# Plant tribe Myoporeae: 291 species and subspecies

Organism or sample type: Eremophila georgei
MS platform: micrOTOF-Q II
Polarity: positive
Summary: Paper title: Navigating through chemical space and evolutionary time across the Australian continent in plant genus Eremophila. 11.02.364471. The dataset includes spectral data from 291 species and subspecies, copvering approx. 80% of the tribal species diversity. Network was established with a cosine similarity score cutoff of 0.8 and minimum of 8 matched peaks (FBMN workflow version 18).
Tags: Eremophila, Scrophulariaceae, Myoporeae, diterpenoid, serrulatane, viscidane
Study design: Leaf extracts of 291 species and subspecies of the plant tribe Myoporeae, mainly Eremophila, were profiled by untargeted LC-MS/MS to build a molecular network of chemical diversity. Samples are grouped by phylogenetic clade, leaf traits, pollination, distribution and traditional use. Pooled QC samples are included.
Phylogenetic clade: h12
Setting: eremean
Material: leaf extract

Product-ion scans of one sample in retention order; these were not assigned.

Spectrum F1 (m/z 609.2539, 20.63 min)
{(591.254 100.0); (592.257 48.0); (531.233 20.8); (559.229 14.3); (593.243 12.4); (532.264 11.8); (475.473 10.9); (273.222 10.7); (531.323 9.9); (550.254 9.9); (478.195 9.4); (586.912 9.4)}

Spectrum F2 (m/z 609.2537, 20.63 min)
{(591.258 100.0); (592.255 51.5); (531.239 22.4); (592.325 18.6); (532.236 13.3); (559.236 13.2); (577.250 11.0); (549.252 7.5); (477.252 7.1); (555.884 6.9); (580.250 6.9)}

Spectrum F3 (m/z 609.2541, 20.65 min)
{(591.261 100.0); (592.262 43.3); (531.246 14.4); (559.219 11.6); (551.272 8.7); (592.353 8.5); (593.252 7.9); (549.257 7.3); (532.227 6.9); (577.310 6.4); (535.223 5.9); (533.375 5.8); (515.052 5.5); (519.254 5.4); (542.297 5.0); (550.254 4.9); (577.250 4.9); (216.225 4.8); (531.350 4.7); (592.941 4.7); (517.946 4.6); (478.286 4.5)}

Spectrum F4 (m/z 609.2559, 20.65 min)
{(591.261 100.0); (592.265 41.9); (531.239 13.6); (559.226 10.9); (177.118 9.6); (550.278 9.4); (577.234 9.3); (532.220 8.5); (593.261 7.6); (560.269 6.3); (459.272 5.7); (515.242 5.1); (563.238 5.1); (533.239 4.8); (550.230 4.8); (607.382 4.7); (231.137 4.6); (541.208 4.4)}

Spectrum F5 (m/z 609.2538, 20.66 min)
{(591.263 100.0); (592.260 36.3); (531.231 11.5); (559.234 9.3); (593.265 8.8); (577.229 8.0); (550.263 6.8); (459.225 6.3); (531.306 6.3); (301.210 6.1); (560.235 5.4); (140.171 5.3); (591.467 5.2); (607.500 5.0); (485.211 4.4); (521.249 4.4); (255.210 4.0); (538.243 4.0); (549.236 3.9)}

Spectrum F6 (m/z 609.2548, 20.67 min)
{(591.259 100.0); (592.272 39.1); (559.233 13.3); (593.253 11.3); (531.248 9.8); (577.240 9.0); (550.256 8.7); (549.253 6.4); (593.570 5.5); (532.228 5.1); (231.200 5.0); (602.423 4.7); (173.879 4.6); (213.131 4.6); (487.193 4.6); (499.251 4.5); (522.225 4.5)}

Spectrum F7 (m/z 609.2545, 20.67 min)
{(591.258 100.0); (592.264 39.5); (593.247 16.3); (531.236 11.9); (485.230 9.8); (549.249 7.9); (559.237 7.7); (577.220 6.0); (83.106 4.7); (532.237 4.7)}

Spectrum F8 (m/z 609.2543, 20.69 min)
{(591.261 100.0); (592.259 45.2); (531.258 15.6); (560.226 12.6); (532.239 12.5); (559.225 12.3); (508.958 11.0); (549.242 11.0); (551.262 11.0); (591.393 9.8); (593.277 9.7)}

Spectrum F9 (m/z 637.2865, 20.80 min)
{(581.247 100.0); (582.249 42.3); (393.088 16.2); (583.238 11.1); (301.254 10.1); (301.210 9.8); (319.236 9.7); (525.188 8.8); (136.129 8.0); (620.305 7.3); (147.041 7.1); (337.232 6.7)}

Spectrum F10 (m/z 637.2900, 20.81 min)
{(581.250 100.0); (582.248 30.4); (301.215 13.5); (525.172 9.8); (393.092 7.8); (255.210 7.7); (526.166 7.6); (283.212 7.3); (393.134 7.1); (231.136 6.9); (303.223 5.7); (315.249 5.5); (101.058 5.4); (299.164 5.3); (337.014 5.2); (165.064 5.1)}

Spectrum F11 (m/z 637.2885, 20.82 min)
{(581.244 100.0); (582.256 40.5); (525.179 9.7); (301.213 7.4); (393.088 7.1); (526.181 6.0); (525.277 5.3); (337.028 4.8); (449.207 4.4)}

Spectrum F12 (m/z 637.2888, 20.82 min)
{(581.241 100.0); (582.240 43.3); (301.212 10.4); (393.087 8.5); (525.179 8.2); (411.198 5.6); (582.458 5.6); (583.240 5.5); (526.201 5.4); (299.166 5.2); (231.131 4.3); (245.121 4.2)}

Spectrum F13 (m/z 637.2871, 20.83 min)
{(581.248 100.0); (582.244 32.3); (525.188 14.5); (301.218 12.3); (283.197 10.1); (581.384 6.9); (583.253 6.6); (141.074 6.0); (285.238 6.0); (393.092 6.0); (211.145 5.9); (133.160 5.3); (538.851 4.9); (211.109 4.6)}

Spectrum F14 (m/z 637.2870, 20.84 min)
{(581.245 100.0); (582.239 25.0); (525.195 12.4); (393.088 7.5); (583.278 6.7); (302.214 6.5); (299.163 6.3); (285.229 5.9); (283.222 4.7); (526.169 4.6)}

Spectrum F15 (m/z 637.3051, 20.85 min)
{(637.306 100.0); (581.240 54.9); (582.244 19.7); (301.211 10.9); (299.167 6.9); (525.179 6.2); (283.209 5.3); (393.072 5.1); (337.021 4.9); (300.165 4.7); (257.223 4.7); (191.110 4.6); (215.135 4.1); (173.139 3.9); (526.181 3.9); (163.010 3.8); (526.230 3.8); (149.126 3.8); (185.144 3.8); (445.309 3.8); (159.128 3.7); (228.181 3.7)}

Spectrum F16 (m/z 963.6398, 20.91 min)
{(493.328 100.0); (494.334 29.8); (493.441 10.3); (415.171 6.8); (495.312 5.5); (609.339 3.0)}

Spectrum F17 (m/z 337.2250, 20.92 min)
{(283.206 100.0); (255.213 91.4); (185.133 71.2); (217.124 66.7); (201.128 64.8); (171.115 60.6); (145.104 59.3); (81.069 57.0); (301.215 51.9); (199.147 48.4); (131.085 45.3); (189.093 44.3); (95.085 42.4); (231.136 40.2); (109.101 34.0); (173.137 30.9); (159.115 30.8); (227.144 30.8); (213.123 28.6); (191.105 26.9); (105.072 26.8); (265.198 26.8)}

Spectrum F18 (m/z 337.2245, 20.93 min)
{(283.204 100.0); (217.123 86.3); (255.213 77.7); (185.134 68.8); (301.215 67.5); (171.116 60.3); (145.103 59.1); (231.139 51.4); (81.070 47.2); (95.086 46.1); (131.086 42.4); (199.149 42.3); (109.101 41.0); (201.127 39.8); (105.073 30.7); (121.102 30.7); (189.092 30.7); (227.144 30.3); (143.083 29.2); (159.117 29.1); (157.099 28.6); (265.198 28.3)}

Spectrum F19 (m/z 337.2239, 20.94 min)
{(283.204 100.0); (217.122 99.6); (145.100 77.1); (255.212 75.9); (185.133 74.2); (171.118 70.8); (301.218 69.8); (231.140 57.2); (199.150 56.0); (81.069 54.3); (131.087 51.3); (95.086 49.7); (189.089 42.9); (117.070 41.1); (159.118 39.9); (109.102 38.2); (265.199 37.1); (213.127 37.0); (227.143 36.8); (93.070 34.9); (107.085 33.0); (201.127 32.7)}

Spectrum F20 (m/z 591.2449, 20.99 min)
{(95.083 100.0)}

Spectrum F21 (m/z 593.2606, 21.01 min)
{(591.264 100.0); (533.281 28.2); (301.224 21.8)}

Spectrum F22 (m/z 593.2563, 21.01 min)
{(591.262 100.0); (291.228 14.5); (283.269 13.7); (547.303 13.2); (533.303 13.0); (537.682 13.0)}

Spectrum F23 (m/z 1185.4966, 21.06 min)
{(593.275 100.0); (594.273 42.9); (595.279 10.8); (591.267 5.6); (593.865 4.2)}

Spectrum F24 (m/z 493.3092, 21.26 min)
{(359.219 100.0); (360.229 15.6); (361.224 7.6); (109.095 5.4)}

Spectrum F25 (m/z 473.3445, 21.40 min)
{(301.220 100.0); (137.135 72.2); (283.206 45.8); (81.069 43.7); (255.210 33.5); (302.221 24.8); (217.118 21.1); (265.190 16.1); (191.108 15.5); (245.154 15.1); (256.215 14.4); (95.084 9.3); (160.123 8.2); (189.087 8.2); (231.136 7.8); (171.113 7.7); (109.107 7.4); (337.233 7.4); (284.219 7.3); (71.049 7.2); (228.142 6.5); (427.652 6.5)}

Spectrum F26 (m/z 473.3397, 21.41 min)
{(301.214 100.0); (81.071 48.2); (137.131 48.2); (283.207 46.2); (302.222 26.8); (231.138 25.1); (255.215 18.8); (217.122 16.7); (109.101 11.9); (245.149 11.1); (265.192 9.5); (215.176 9.2); (82.069 9.1); (93.069 9.0); (273.256 8.5); (145.097 8.2); (284.264 7.8); (257.230 7.6); (161.142 7.3); (159.105 6.6); (175.144 6.6); (181.093 6.5)}

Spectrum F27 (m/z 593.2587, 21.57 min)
{(533.246 100.0); (534.263 49.7); (565.508 30.5)}

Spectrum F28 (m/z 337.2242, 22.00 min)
{(255.211 100.0); (283.204 97.8); (217.121 90.8); (185.134 90.6); (145.102 76.0); (171.118 63.9); (231.135 51.9); (131.084 50.7); (301.218 48.4); (81.071 48.2); (265.199 43.4); (173.131 42.9); (109.102 41.6); (189.095 41.0); (227.143 41.0); (199.149 39.4); (95.085 36.8); (284.211 29.4); (161.129 27.7); (157.098 27.4); (187.145 27.4); (91.055 25.1)}

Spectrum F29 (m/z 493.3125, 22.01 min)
{(359.218 100.0); (360.220 27.7); (313.261 22.7); (94.091 14.8); (360.311 12.9)}

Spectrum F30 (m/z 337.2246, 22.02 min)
{(283.207 100.0); (217.122 97.1); (255.210 80.9); (185.131 75.4); (301.219 67.3); (145.102 62.5); (231.138 52.9); (171.119 46.2); (199.147 42.9); (107.085 41.7); (201.127 40.6); (189.092 38.6); (81.070 36.9); (227.144 35.3); (143.086 35.1); (175.075 35.1); (95.086 34.6); (109.101 33.4); (131.085 33.1); (265.195 31.4); (117.068 30.9); (93.072 29.4)}

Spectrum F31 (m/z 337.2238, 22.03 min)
{(283.205 100.0); (217.123 85.8); (255.211 82.6); (185.132 82.2); (301.218 64.6); (145.101 61.3); (171.117 60.9); (81.071 57.2); (231.140 54.4); (201.129 51.1); (131.085 50.1); (265.196 49.7); (199.147 48.1); (227.140 47.3); (95.085 43.8); (189.091 36.2); (109.102 34.6); (117.070 32.4); (105.069 32.1); (149.058 31.3); (245.155 31.3); (85.064 31.1)}

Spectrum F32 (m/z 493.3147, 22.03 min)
{(359.219 100.0); (360.219 27.1); (93.068 10.2); (361.229 9.3); (478.443 8.3)}

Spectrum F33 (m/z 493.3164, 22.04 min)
{(359.220 100.0); (360.214 40.5); (360.291 12.1)}

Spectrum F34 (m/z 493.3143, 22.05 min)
{(359.220 100.0); (360.225 20.4); (161.142 9.5); (217.161 7.6); (93.074 7.5); (491.378 6.7); (361.225 6.5)}

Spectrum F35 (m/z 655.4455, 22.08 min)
{(301.215 100.0); (283.208 44.5); (337.236 38.1); (302.221 22.0); (255.210 15.3); (284.212 14.9); (217.123 14.3); (338.244 13.4); (314.282 8.1); (191.105 7.9); (300.209 7.7); (245.147 6.3); (231.146 5.9); (265.195 5.7); (256.209 5.4); (235.162 5.2); (189.086 4.8); (192.117 4.7); (272.211 4.5); (637.355 4.5); (175.079 4.3); (181.114 4.3)}

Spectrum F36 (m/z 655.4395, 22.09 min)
{(301.216 100.0); (302.222 25.2); (337.235 24.7); (283.204 22.0); (255.208 13.8); (217.123 10.8); (338.233 8.4); (284.206 6.9); (337.310 5.9); (171.118 5.5); (227.151 5.0); (231.144 4.9); (191.107 4.6); (175.149 3.8); (245.156 3.8); (319.247 3.8); (109.099 3.7); (199.148 3.6); (85.070 3.6); (305.158 3.4); (81.075 3.2); (253.185 3.0)}

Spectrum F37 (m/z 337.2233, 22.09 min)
{(283.207 100.0); (217.123 92.6); (255.210 83.3); (185.132 72.4); (171.117 70.8); (231.138 66.2); (301.214 65.7); (145.101 64.5); (199.149 46.7); (189.092 46.2); (131.087 43.2); (81.069 43.0); (227.143 37.6); (85.065 36.9); (173.137 36.2); (265.196 36.0); (95.086 35.8); (109.101 33.8); (201.124 33.4); (159.119 32.6); (191.106 31.5); (143.085 29.3)}

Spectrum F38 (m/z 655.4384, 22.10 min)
{(301.217 100.0); (337.239 46.2); (283.207 44.3); (302.216 20.7); (255.212 15.3); (245.153 12.3); (217.120 10.4); (338.243 9.7); (191.106 9.4); (201.167 8.6); (218.136 8.2); (256.209 7.2); (232.170 6.4); (284.218 5.5); (231.148 5.4); (431.337 5.1); (299.228 4.7); (318.220 4.7); (301.346 4.4); (161.141 4.3); (231.222 4.3); (283.302 4.0)}

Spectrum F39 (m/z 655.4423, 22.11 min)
{(301.217 100.0); (337.238 52.6); (302.217 33.9); (283.205 28.1); (255.213 16.9); (217.123 13.0); (284.212 9.9); (338.244 8.4); (231.147 8.3); (300.195 7.1); (265.201 6.7); (245.149 5.8); (319.239 5.8); (320.229 5.4); (299.199 5.3); (241.095 5.1); (187.143 5.0); (232.136 4.9); (109.100 4.1); (339.309 4.0); (119.088 3.9); (175.066 3.9)}

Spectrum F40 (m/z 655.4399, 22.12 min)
{(301.215 100.0); (337.235 33.4); (283.210 25.4); (302.223 16.9); (255.210 12.4); (284.218 9.5); (217.118 9.3); (231.132 9.3); (338.239 8.3); (256.211 7.8); (317.205 5.9); (171.122 5.8); (265.189 4.9); (205.128 4.5); (299.197 4.4); (159.115 4.3); (191.105 4.2); (193.090 3.7); (199.151 3.5); (303.237 3.5); (185.137 3.5); (172.849 3.4)}

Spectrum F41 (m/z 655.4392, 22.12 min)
{(301.219 100.0); (283.206 53.5); (337.240 44.0); (302.217 29.9); (255.209 18.6); (284.207 15.3); (338.237 11.3); (299.210 9.5); (217.124 8.0); (245.160 7.0); (273.232 6.4); (231.138 6.3); (191.099 6.0); (191.135 5.8); (281.176 5.5); (163.155 5.4); (339.266 4.9); (303.234 4.7); (302.309 4.6); (147.116 4.3); (341.250 4.3); (424.086 4.2)}

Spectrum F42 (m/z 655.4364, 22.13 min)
{(301.216 100.0); (337.240 35.4); (283.207 30.4); (255.212 15.6); (302.227 13.8); (231.140 8.6); (256.218 8.6); (245.153 8.5); (109.098 7.7); (299.199 7.2); (189.095 7.0); (273.244 6.2); (217.122 6.0); (300.236 5.9); (284.211 5.6); (338.257 4.9); (595.213 4.9); (596.138 4.5); (319.219 4.3); (337.340 4.3); (442.328 4.3); (243.175 4.2)}

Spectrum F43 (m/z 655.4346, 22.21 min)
{(301.217 100.0); (337.239 38.1); (283.206 32.3); (302.217 17.8); (284.209 12.0); (299.202 11.1); (255.209 10.0); (217.122 8.8); (338.238 8.7); (191.117 7.1); (317.264 6.6); (149.054 5.9); (596.178 5.8); (81.072 5.6); (282.201 5.4); (303.223 5.1); (319.274 4.9); (301.316 4.9); (245.147 4.6); (121.082 4.5); (256.221 4.4); (231.141 4.3)}

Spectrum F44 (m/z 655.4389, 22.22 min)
{(301.216 100.0); (283.207 37.7); (337.242 27.1); (302.224 23.7); (255.212 18.3); (338.235 13.0); (217.139 11.2); (191.101 9.0); (231.130 8.1); (245.159 8.0); (631.080 6.8); (255.271 6.5); (299.204 6.5); (265.171 5.6); (81.071 5.4); (199.143 5.3); (171.147 5.2); (637.428 5.2); (167.103 4.9); (149.064 4.8); (170.091 4.8); (595.139 4.6)}

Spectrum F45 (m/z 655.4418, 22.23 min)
{(301.214 100.0); (337.235 44.1); (302.217 29.8); (283.207 27.6); (338.245 14.3); (255.209 11.1); (217.121 10.5); (273.217 8.2); (284.208 7.7); (299.205 7.1); (231.141 5.3); (165.098 5.2); (317.263 5.2); (256.272 4.7); (274.220 4.6); (521.332 4.6); (257.220 4.4); (225.119 4.2); (301.327 4.2); (246.167 4.0); (85.069 3.9)}

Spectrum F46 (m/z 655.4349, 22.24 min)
{(301.217 100.0); (283.204 27.3); (302.220 21.0); (337.237 20.4); (231.132 10.4); (284.212 8.2); (255.213 7.6); (217.130 5.7); (109.099 5.4); (338.242 4.9); (218.141 4.8); (265.209 4.7); (256.214 4.3); (285.272 4.1); (319.217 4.1); (301.320 4.0); (232.139 3.9); (308.221 3.9); (302.287 3.8); (224.157 3.8); (245.154 3.8); (265.156 3.8)}

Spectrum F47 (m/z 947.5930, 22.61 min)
{(301.213 100.0); (275.165 64.3); (257.156 35.8); (319.228 30.6); (611.395 23.3); (302.217 20.5); (276.165 17.1); (612.400 12.2); (320.226 10.8); (593.376 8.6); (258.159 8.4); (337.245 7.4); (612.500 6.1); (283.210 5.5); (100.851 4.9); (662.315 4.9); (239.163 4.8); (575.462 4.6); (275.258 4.5); (576.366 4.5); (171.113 4.4); (245.166 4.3)}

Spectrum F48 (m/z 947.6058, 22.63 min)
{(301.215 100.0); (275.165 71.8); (257.155 56.3); (319.229 40.9); (302.221 25.4); (611.391 14.8); (593.382 11.7); (276.170 11.2); (337.238 10.5); (320.229 8.9); (258.164 7.8); (283.210 7.0); (595.427 6.6); (338.246 6.2); (594.371 5.9); (319.184 5.8); (558.448 5.8); (191.115 5.4); (185.127 5.3); (539.377 5.3); (612.372 5.2); (844.141 5.2)}

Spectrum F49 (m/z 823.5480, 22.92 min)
{(301.216 100.0); (302.219 25.5); (487.342 25.1); (319.236 16.5); (283.211 15.6); (337.242 11.2); (488.348 10.1); (320.229 8.8); (255.206 7.8); (469.330 7.3); (151.139 7.1); (303.223 6.6); (169.118 5.9); (274.283 5.8); (198.158 5.6); (299.215 5.6); (755.287 5.4)}

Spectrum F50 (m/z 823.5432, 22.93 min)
{(301.217 100.0); (302.223 25.8); (337.233 15.3); (319.226 14.9); (283.206 14.5); (487.344 13.8); (284.232 7.1); (169.130 6.3); (320.231 6.2); (488.354 5.3); (303.267 4.8); (151.113 4.2); (217.115 4.2); (283.282 4.2); (245.226 3.9); (255.215 3.7); (348.373 3.7)}

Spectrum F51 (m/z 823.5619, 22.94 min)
{(301.215 100.0); (302.217 28.1); (319.226 16.7); (337.243 10.8); (283.210 10.6); (320.225 10.1); (487.336 9.8); (255.213 7.0); (151.106 4.8); (169.120 4.5); (181.102 3.8); (273.227 3.7); (245.151 3.2); (284.210 3.2); (303.230 3.1); (256.219 3.0)}

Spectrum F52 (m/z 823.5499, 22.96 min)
{(301.217 100.0); (302.221 17.2); (319.226 16.0); (487.348 13.0); (283.215 7.3); (320.230 6.4); (337.240 5.8); (488.353 4.0); (151.111 3.4)}

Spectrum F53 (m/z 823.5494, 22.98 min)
{(301.217 100.0); (302.216 24.9); (319.227 15.6); (283.206 11.2); (487.346 11.0); (337.241 7.4); (320.226 6.3); (151.111 5.8); (488.332 3.4)}

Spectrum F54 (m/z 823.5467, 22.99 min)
{(301.217 100.0); (302.221 17.5); (283.203 17.2); (319.231 13.2); (487.349 13.0); (337.250 9.4); (151.112 8.2); (320.231 4.5); (488.360 4.4); (255.206 4.1); (283.254 3.7); (284.208 3.7)}

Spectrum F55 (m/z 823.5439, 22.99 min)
{(301.215 100.0); (302.223 16.2); (319.227 11.8); (487.338 10.6); (283.205 8.7); (337.238 7.6); (255.209 5.0); (488.368 3.9); (151.114 3.4); (320.229 3.3); (487.466 3.1)}

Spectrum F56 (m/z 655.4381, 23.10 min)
{(301.217 100.0); (302.217 39.4); (337.244 31.6); (283.201 29.2); (299.199 18.5); (217.121 12.7); (284.207 12.4); (231.158 9.7); (255.202 9.4); (265.196 8.8); (338.242 7.5); (95.089 6.7); (211.138 6.7); (245.156 6.4); (218.149 6.0); (189.172 5.8); (229.136 5.6); (285.244 5.5); (173.192 5.4); (199.160 5.3); (317.207 5.0); (109.103 4.9)}

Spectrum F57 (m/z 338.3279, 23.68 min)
{(97.101 100.0); (83.085 80.8); (69.070 78.2); (95.086 49.5); (81.070 43.7); (111.117 43.4); (71.085 41.9); (85.100 41.9); (111.081 34.2); (114.093 33.3); (128.109 31.0); (100.077 30.8); (135.118 29.9); (121.102 28.3); (97.065 27.1); (139.111 26.5); (125.097 26.0); (109.101 24.2); (107.084 22.6); (86.059 22.1); (149.137 19.0); (93.071 16.5)}

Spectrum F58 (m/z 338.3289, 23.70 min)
{(83.085 100.0); (97.101 96.2); (69.069 79.0); (95.086 52.4); (81.069 51.3); (114.091 46.6); (111.117 41.0); (71.085 39.4); (100.075 36.0); (149.132 33.6); (109.101 31.0); (135.116 29.9); (111.081 29.2); (85.101 27.2); (128.105 27.1); (107.085 26.4); (97.064 25.6); (121.104 23.4); (125.096 22.6); (93.070 21.3); (86.062 16.7); (142.122 14.9)}

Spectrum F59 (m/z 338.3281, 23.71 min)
{(83.085 100.0); (97.102 95.4); (69.070 89.6); (114.092 41.9); (111.116 40.7); (81.070 39.4); (95.087 38.7); (71.086 38.3); (109.101 34.3); (100.076 34.1); (86.060 32.2); (135.116 31.7); (121.103 30.4); (97.064 28.7); (85.101 28.5); (125.096 24.6); (107.085 23.7); (111.081 23.6); (128.106 18.3); (93.069 17.3); (123.117 16.6); (303.304 16.0)}

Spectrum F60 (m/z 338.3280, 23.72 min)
{(97.102 100.0); (83.085 92.4); (69.070 77.8); (81.070 59.0); (95.085 54.2); (71.086 44.6); (100.077 42.8); (135.117 40.4); (114.093 36.7); (85.101 36.2); (111.117 35.0); (97.065 33.3); (107.085 27.7); (111.080 26.5); (149.133 24.3); (109.101 23.4); (121.102 23.2); (86.060 21.0); (93.071 20.6); (125.097 20.5); (128.108 18.7); (123.116 17.6)}

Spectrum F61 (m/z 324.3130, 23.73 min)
{(86.094 100.0); (99.115 23.0)}

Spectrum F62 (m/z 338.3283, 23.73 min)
{(83.085 100.0); (97.102 75.1); (69.070 55.7); (114.091 42.6); (95.086 41.3); (81.070 37.1); (100.076 36.5); (71.085 34.5); (111.116 34.0); (109.101 31.8); (85.100 30.6); (97.065 28.5); (121.101 28.2); (135.117 27.7); (149.133 27.6); (128.106 22.8); (111.080 19.8); (125.096 17.8); (93.071 15.0); (107.085 14.9); (67.054 13.5); (142.123 12.9)}

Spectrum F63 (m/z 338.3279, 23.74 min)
{(83.085 100.0); (69.069 80.9); (97.101 80.2); (81.070 44.4); (100.076 40.6); (71.086 40.4); (111.117 39.1); (95.085 37.7); (114.092 37.3); (135.118 34.1); (121.102 32.8); (85.101 25.7); (128.107 24.8); (97.064 24.6); (111.079 24.6); (149.132 23.1); (109.101 22.2); (125.096 20.7); (107.085 17.5); (86.061 16.7); (139.111 16.6); (123.115 15.6)}
